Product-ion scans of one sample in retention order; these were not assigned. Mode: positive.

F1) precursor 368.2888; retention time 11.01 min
[88.1125, 100%], [89.1160, 46%], [90.1189, 6%], [101.0587, 5%], [199.9659, 5%], [217.1456, 2%], [323.3168, 4%], [351.2380, 23%]

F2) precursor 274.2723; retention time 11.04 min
[57.0714, 4%], [59.0637, 12%], [88.1139, 20%], [129.0919, 6%], [183.1089, 15%], [191.0067, 11%], [203.1755, 12%], [256.1804, 9%], [256.2656, 6%], [274.2734, 100%]

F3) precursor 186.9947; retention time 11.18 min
[54.9405, 22%], [104.9924, 92%], [118.9468, 12%], [127.0899, 11%], [131.9569, 21%], [145.0978, 50%], [145.9620, 37%], [163.9760, 100%], [181.9832, 25%], [186.9952, 73%]

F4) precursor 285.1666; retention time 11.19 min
[163.9766, 20%], [173.0424, 39%], [183.0155, 13%], [186.9967, 15%], [199.0261, 25%], [205.9889, 40%], [226.9982, 48%], [229.1050, 12%], [247.1209, 11%], [285.1694, 100%]

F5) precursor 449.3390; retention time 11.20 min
[59.0629, 100%], [173.0423, 3%], [226.9986, 7%], [285.1364, 4%], [285.1689, 14%], [303.1829, 4%], [449.3415, 65%]

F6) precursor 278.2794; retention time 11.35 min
[98.9761, 7%], [149.0233, 45%], [158.0119, 32%], [176.0230, 100%], [194.0342, 23%], [218.0363, 4%], [218.0697, 16%], [236.0819, 5%], [261.1333, 4%], [261.2429, 4%]

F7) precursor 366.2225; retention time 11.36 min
[88.1132, 100%], [301.1426, 28%]

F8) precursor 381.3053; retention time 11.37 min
[60.0828, 3%], [102.1289, 100%], [103.1316, 39%], [279.0938, 5%], [301.1400, 9%], [366.2656, 63%]

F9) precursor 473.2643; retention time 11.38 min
[59.0630, 5%], [149.0236, 100%], [167.0347, 8%], [279.1595, 6%], [391.2855, 24%], [473.2672, 13%]

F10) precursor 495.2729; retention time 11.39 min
[149.0228, 18%], [167.0334, 3%], [279.1583, 6%], [301.1457, 5%], [391.2858, 41%], [413.2678, 100%], [473.2673, 68%], [473.3538, 10%], [473.3846, 4%], [477.2286, 3%]

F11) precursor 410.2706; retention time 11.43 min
[59.0627, 3%], [88.1121, 2%], [132.1379, 71%], [149.0224, 9%], [150.0271, 7%], [151.0287, 4%], [203.1268, 2%], [393.2506, 2%], [393.2911, 12%], [410.2761, 100%]

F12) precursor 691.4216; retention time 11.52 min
[301.1414, 35%], [412.2908, 3%], [413.2672, 100%], [691.4175, 31%]

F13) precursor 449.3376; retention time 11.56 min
[59.0627, 100%], [301.1423, 32%], [317.1164, 18%], [317.1598, 2%], [317.1924, 5%], [449.3401, 71%]

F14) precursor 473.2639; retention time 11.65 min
[59.0630, 16%], [88.1134, 1%], [226.9954, 1%], [301.1436, 1%], [357.1444, 1%], [396.9284, 1%], [413.2679, 8%], [414.2715, 2%], [471.7573, 1%], [473.2675, 100%]

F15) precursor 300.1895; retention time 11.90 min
[130.9372, 19%], [187.0006, 17%], [197.9503, 24%], [198.9884, 19%], [239.9984, 54%], [258.9579, 15%], [265.2173, 13%], [283.1766, 100%], [283.2248, 14%], [283.2618, 42%]

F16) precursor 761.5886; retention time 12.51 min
[184.0728, 17%], [185.0757, 3%], [744.4283, 1%], [744.4550, 1%], [761.5908, 100%]

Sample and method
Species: Mus musculus
Genotype: wild type
Time: 1 year old
Material: retinal tissue
Title: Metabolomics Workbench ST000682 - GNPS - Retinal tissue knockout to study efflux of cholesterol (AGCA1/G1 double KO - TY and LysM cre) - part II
